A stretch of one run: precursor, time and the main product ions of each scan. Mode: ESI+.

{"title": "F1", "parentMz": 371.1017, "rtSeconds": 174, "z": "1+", "peaks": [[355.0682,100],[341.3338,34],[143.0296,12],[343.2604,10],[128.8841,9],[128.8956,8],[192.8507,8],[262.8105,8],[128.9930,7],[192.7697,7]]}

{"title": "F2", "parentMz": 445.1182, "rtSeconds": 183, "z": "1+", "peaks": [[429.0883,100],[341.3389,47],[343.2822,16],[262.8260,12],[128.8641,11],[128.8970,11],[128.8790,11],[128.9056,11],[128.8387,11],[128.8736,10]]}

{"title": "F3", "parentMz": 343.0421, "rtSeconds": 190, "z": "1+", "peaks": [[326.1340,100],[341.3437,48],[167.0102,37],[143.0219,20],[325.1520,18],[262.8206,16],[128.9656,15],[214.9957,14],[128.8528,13],[128.9347,13]]}

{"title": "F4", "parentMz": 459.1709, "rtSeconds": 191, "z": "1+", "peaks": [[326.1335,100],[197.0915,40],[341.3540,19],[441.1622,17],[283.0742,11],[194.0271,6],[298.1378,6],[343.2654,6],[128.8879,6],[143.0212,5]]}

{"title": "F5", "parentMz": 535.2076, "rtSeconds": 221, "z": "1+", "peaks": [[210.1282,100],[192.0953,26],[193.1016,11],[191.0891,7]]}

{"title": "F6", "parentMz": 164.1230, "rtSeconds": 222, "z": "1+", "peaks": [[137.1118,100],[136.1055,78],[122.0266,69],[146.0266,22],[146.0899,15],[145.0835,12],[134.0900,10],[53.9687,10],[53.9773,7],[133.0836,7]]}

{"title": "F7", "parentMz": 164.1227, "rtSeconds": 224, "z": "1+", "peaks": [[137.1118,100],[136.1055,79],[122.0265,55],[146.0266,27],[53.9646,18],[53.9529,14],[53.9719,13],[53.9692,13],[145.0838,12],[146.0904,12]]}

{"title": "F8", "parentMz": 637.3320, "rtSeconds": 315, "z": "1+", "peaks": [[443.2888,100],[591.3261,50],[341.3159,39],[397.2838,36],[572.1556,24],[467.2215,23],[343.2641,11],[379.2749,11],[262.8106,10],[474.9455,9]]}

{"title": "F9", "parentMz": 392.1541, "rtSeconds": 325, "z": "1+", "peaks": [[181.0855,100],[341.3413,25],[343.3010,10],[128.8480,9],[199.0955,8],[128.9488,8],[135.0798,7],[128.9919,7],[262.8425,7],[352.9892,7]]}

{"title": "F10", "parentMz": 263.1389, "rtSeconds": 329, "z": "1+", "peaks": [[130.0493,100],[248.0909,34],[148.0598,13],[220.0962,5],[84.0439,5]]}

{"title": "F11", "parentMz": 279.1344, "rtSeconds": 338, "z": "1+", "peaks": [[192.1016,100],[251.1384,43],[261.1484,36],[261.1087,28],[243.1382,18],[128.8851,11],[262.8365,11],[128.9078,11],[128.9414,10],[233.1277,9]]}

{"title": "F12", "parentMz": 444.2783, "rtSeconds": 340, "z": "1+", "peaks": [[381.2116,100],[302.2072,87],[341.3137,55],[323.1689,48],[313.1866,47],[426.2695,46],[427.2160,44],[256.1646,41],[409.2051,30],[351.2003,23]]}

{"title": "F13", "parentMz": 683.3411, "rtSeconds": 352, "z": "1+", "peaks": [[534.2376,100],[552.2474,66],[665.3289,44],[341.3737,43],[421.2073,32],[647.3214,32],[672.8293,28],[283.6847,25],[467.2429,23],[403.1999,22]]}

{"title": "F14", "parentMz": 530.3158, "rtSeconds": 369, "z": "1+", "peaks": [[309.2264,100],[467.2462,41],[485.2582,41],[341.3589,36],[512.1923,14],[143.0291,12],[343.2814,11],[262.8236,9],[275.1115,8],[474.9588,8]]}

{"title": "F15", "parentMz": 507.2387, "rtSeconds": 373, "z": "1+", "peaks": [[331.2084,100],[341.3574,17],[480.7403,12],[467.2448,10],[353.1996,8],[128.9057,7],[173.0645,7],[128.8452,5],[343.2826,4]]}

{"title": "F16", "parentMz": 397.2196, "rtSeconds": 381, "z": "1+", "peaks": [[321.1688,100],[341.3618,36],[221.0802,26],[379.2086,23],[128.9283,14],[343.2728,11],[128.8829,11],[128.8361,10],[341.3216,9],[348.9216,9]]}

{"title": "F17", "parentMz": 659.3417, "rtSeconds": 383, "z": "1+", "peaks": [[431.2314,100],[528.2464,38],[341.3366,27],[467.2427,18],[572.0961,14],[262.8260,9],[474.9246,8],[343.2813,7],[192.7974,7],[348.9223,6]]}

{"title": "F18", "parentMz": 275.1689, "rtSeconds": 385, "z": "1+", "peaks": [[257.1401,100],[229.1246,11],[239.1284,10],[215.1454,8],[143.0228,4],[239.1686,4]]}

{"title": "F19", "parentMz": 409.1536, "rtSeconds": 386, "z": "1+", "peaks": [[233.1167,100],[313.2324,43],[341.3158,29],[253.1945,21],[283.6850,21],[391.2591,20],[147.0439,19],[277.1948,17],[295.2066,16],[198.1204,14]]}

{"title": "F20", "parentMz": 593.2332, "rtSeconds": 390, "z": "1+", "peaks": [[417.2003,100],[292.1170,38],[341.3191,33],[303.1703,24],[467.2355,21],[572.1063,20],[468.1461,12],[343.2756,12],[291.1677,9],[262.8205,8]]}

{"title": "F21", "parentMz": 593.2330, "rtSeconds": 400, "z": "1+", "peaks": [[417.2010,100],[292.1176,60],[303.1700,27],[341.3828,15],[468.1471,9],[467.2645,8],[291.1695,8],[572.0290,6],[572.1075,5],[343.2948,5]]}

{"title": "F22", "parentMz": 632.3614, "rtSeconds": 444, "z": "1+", "peaks": [[456.3306,100],[341.3912,42],[572.0798,29],[467.2655,23],[343.2993,13],[474.9438,11],[262.8388,9],[192.7899,9],[624.3246,8],[192.8727,7]]}

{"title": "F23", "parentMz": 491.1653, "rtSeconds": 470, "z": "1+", "peaks": [[255.1007,100],[413.1217,19],[341.3871,12],[314.1745,11],[467.2420,7],[315.1754,7],[431.1347,6],[128.9014,4],[143.0191,4]]}

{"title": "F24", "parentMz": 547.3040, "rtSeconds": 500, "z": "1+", "peaks": [[325.2001,100],[418.2615,53],[442.2249,45],[223.1687,43],[341.3769,29],[365.1779,27],[400.2147,26],[446.2184,23],[241.1787,22],[467.2285,21]]}

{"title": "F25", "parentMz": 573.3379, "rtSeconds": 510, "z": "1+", "peaks": [[257.2260,100],[341.3986,49],[433.2570,30],[467.2385,28],[571.7526,25],[262.8219,15],[343.2766,15],[474.9204,14],[270.2434,13],[352.9684,13]]}

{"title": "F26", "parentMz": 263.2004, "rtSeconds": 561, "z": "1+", "peaks": [[245.2259,100],[245.1540,33],[245.1902,25],[128.8493,14],[128.8834,11],[128.8992,11],[143.0354,10],[135.1154,10],[143.0164,9],[128.8338,9]]}

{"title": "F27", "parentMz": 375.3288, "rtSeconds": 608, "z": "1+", "peaks": [[313.2364,100],[211.2052,22],[128.8962,5],[128.9761,4],[123.1161,4]]}

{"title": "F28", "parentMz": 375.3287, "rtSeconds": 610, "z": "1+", "peaks": [[313.2368,100],[211.2052,21],[143.0298,6],[343.2805,5],[128.8900,5],[128.8691,5],[357.1724,4]]}

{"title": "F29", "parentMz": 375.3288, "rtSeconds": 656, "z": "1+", "peaks": [[313.2365,100],[211.2050,19],[262.8190,15],[343.2751,14],[128.9179,13],[128.8613,12],[318.2850,11],[128.8414,10],[270.2587,9],[128.9658,8]]}

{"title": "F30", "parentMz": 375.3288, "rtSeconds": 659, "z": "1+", "peaks": [[313.2367,100],[211.2048,25],[128.8651,12],[343.2708,11],[262.8149,11],[128.9061,11],[128.8896,10],[128.9608,9],[352.9851,9],[172.9473,9]]}

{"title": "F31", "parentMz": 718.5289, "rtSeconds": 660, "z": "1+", "peaks": [[701.5032,100],[672.8412,23],[467.2493,18],[571.8051,9],[343.2895,9],[572.1155,8],[262.8290,8],[474.9455,8],[318.2238,7],[547.3286,6]]}

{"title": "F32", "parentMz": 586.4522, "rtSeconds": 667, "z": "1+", "peaks": [[569.4244,100],[341.4192,22],[572.1199,14],[467.2381,12],[343.2755,9],[415.2540,8],[474.9589,7],[348.9499,6],[287.2563,5],[243.2323,5]]}

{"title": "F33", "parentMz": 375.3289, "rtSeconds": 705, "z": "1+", "peaks": [[313.2367,100],[341.4170,48],[211.2051,34],[262.8344,16],[343.2890,14],[128.8297,14],[128.8650,13],[128.9029,12],[348.9069,12],[318.1194,11]]}

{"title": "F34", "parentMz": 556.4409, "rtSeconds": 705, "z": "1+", "peaks": [[539.4145,100],[341.4098,50],[467.2522,29],[474.9081,14],[262.8300,13],[343.2887,12],[318.3289,9],[348.9141,9],[143.0235,9],[318.2159,9]]}

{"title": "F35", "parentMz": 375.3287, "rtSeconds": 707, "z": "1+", "peaks": [[313.2364,100],[341.4016,45],[211.2052,21],[343.2904,16],[262.8305,13],[128.8317,12],[143.0246,10],[128.8656,10],[128.9228,10],[318.3130,8]]}

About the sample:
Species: Homo sapiens
MS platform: LTQ Orbitrap
Sample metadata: method: positive ionization, DDA, LTQ Orbitrap; time: 24 h; material: urine; treatment: bilberry (Vaccinium myrtillus) supplement
Data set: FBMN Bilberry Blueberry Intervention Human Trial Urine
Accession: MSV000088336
